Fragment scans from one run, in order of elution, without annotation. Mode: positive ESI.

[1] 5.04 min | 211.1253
{211.1256, 58}, {183.1286, 26}, {166.1031, 8}
{155.1307, 6}, {155.0536, 15}, {154.0489, 78}
{153.0419, 18}, {148.9898, 5}, {138.1020, 64}
{130.9754, 7}, {114.0626, 48}, {98.0294, 100}
{96.0514, 5}, {86.0637, 15}, {72.0092, 13}
{70.0305, 61}

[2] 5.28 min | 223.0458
{216.9759, 1}, {214.9695, 5}, {210.9900, 8}
{209.9935, 10}, {208.9928, 100}, {208.0130, 6}
{207.0134, 63}, {206.9672, 1}, {198.9726, 2}
{197.9576, 2}, {196.9918, 1}, {196.9553, 6}
{194.9721, 1}, {192.9776, 5}, {191.9796, 7}
{190.9805, 62}, {189.9974, 1}, {189.0011, 2}
{188.9540, 1}, {183.9772, 1}, {180.9562, 2}
{178.9799, 1}, {178.9422, 1}, {176.9628, 1}
{170.9921, 2}, {169.0117, 10}, {164.9619, 3}
{162.9486, 2}, {150.9990, 6}, {149.0210, 2}
{136.9822, 1}, {132.9896, 4}, {130.9735, 2}
{118.9713, 2}, {91.0249, 2}, {73.0116, 5}

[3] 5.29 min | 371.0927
{355.0613, 4}, {303.0065, 11}, {301.0515, 4}
{300.0473, 7}, {299.0520, 41}, {287.9954, 5}
{286.9931, 15}, {285.9976, 25}, {284.9951, 100}
{284.0164, 7}, {283.0157, 16}, {282.0368, 4}
{281.0382, 16}, {270.9641, 9}, {269.9638, 7}
{268.9626, 34}, {267.9865, 11}, {266.9844, 39}
{265.0076, 6}, {226.0268, 3}, {225.0248, 10}
{223.0312, 3}, {169.0090, 3}, {167.0327, 8}
{150.0234, 3}, {149.0187, 9}, {132.9874, 3}
{130.9760, 4}, {91.0260, 6}, {73.0126, 8}

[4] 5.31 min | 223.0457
{216.9808, 1}, {215.9695, 1}, {214.9704, 4}
{212.9896, 2}, {210.9903, 9}, {209.9933, 15}
{208.9930, 100}, {208.0137, 5}, {207.0126, 63}
{198.9669, 1}, {197.9584, 2}, {196.9882, 1}
{196.9549, 6}, {194.9797, 3}, {192.9779, 5}
{191.9799, 8}, {190.9808, 68}, {188.9992, 4}
{180.9580, 2}, {178.9444, 3}, {170.9942, 3}
{170.0157, 1}, {169.0108, 8}, {167.0350, 2}
{164.9610, 2}, {162.9490, 2}, {152.9812, 2}
{152.0020, 1}, {150.9990, 8}, {132.9858, 2}
{118.9706, 4}, {91.0264, 2}, {73.0118, 6}

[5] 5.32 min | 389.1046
{301.0483, 5}, {300.0488, 9}, {299.0493, 32}
{284.9969, 3}, {284.0194, 1}, {283.0182, 6}
{282.0374, 3}, {281.0374, 9}, {266.9852, 3}
{265.0063, 2}, {228.0079, 1}, {227.0213, 11}
{226.0259, 21}, {225.0254, 100}, {224.0470, 6}
{223.0458, 34}, {208.9947, 3}, {208.0142, 4}
{207.0134, 20}, {169.0116, 2}, {168.0334, 1}
{167.0324, 10}, {151.0007, 2}, {150.0211, 1}
{149.0202, 9}

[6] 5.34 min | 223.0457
{209.9944, 10}, {208.9936, 100}, {208.0140, 12}
{207.0122, 53}, {192.9758, 9}, {190.9801, 56}
{189.0031, 11}, {169.0119, 22}, {148.9915, 11}

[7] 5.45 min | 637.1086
{637.1092, 100}, {622.1514, 7}, {621.1557, 17}
{333.0670, 5}, {283.2500, 15}

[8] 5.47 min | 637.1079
{637.1108, 100}, {622.1700, 4}, {621.1491, 4}
{333.0645, 5}, {311.2809, 6}, {283.2484, 10}
{150.9850, 4}, {148.9876, 4}

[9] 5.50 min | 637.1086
{637.1103, 100}, {635.3624, 4}, {635.2421, 4}
{621.1542, 5}, {283.2480, 5}, {281.1201, 3}

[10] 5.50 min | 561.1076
{561.1083, 100}, {559.1500, 4}

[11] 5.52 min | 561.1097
{561.1090, 100}, {559.1465, 5}, {225.0281, 4}

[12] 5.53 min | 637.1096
{637.1095, 100}, {635.3068, 11}, {635.1329, 8}
{621.1534, 10}, {311.2810, 4}, {284.2532, 4}
{283.2537, 10}, {263.1235, 5}, {255.2170, 4}
{137.0359, 4}

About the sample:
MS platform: impact HD
Run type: pooled QC
Title: Human Skin Microbiome Isolates
Repository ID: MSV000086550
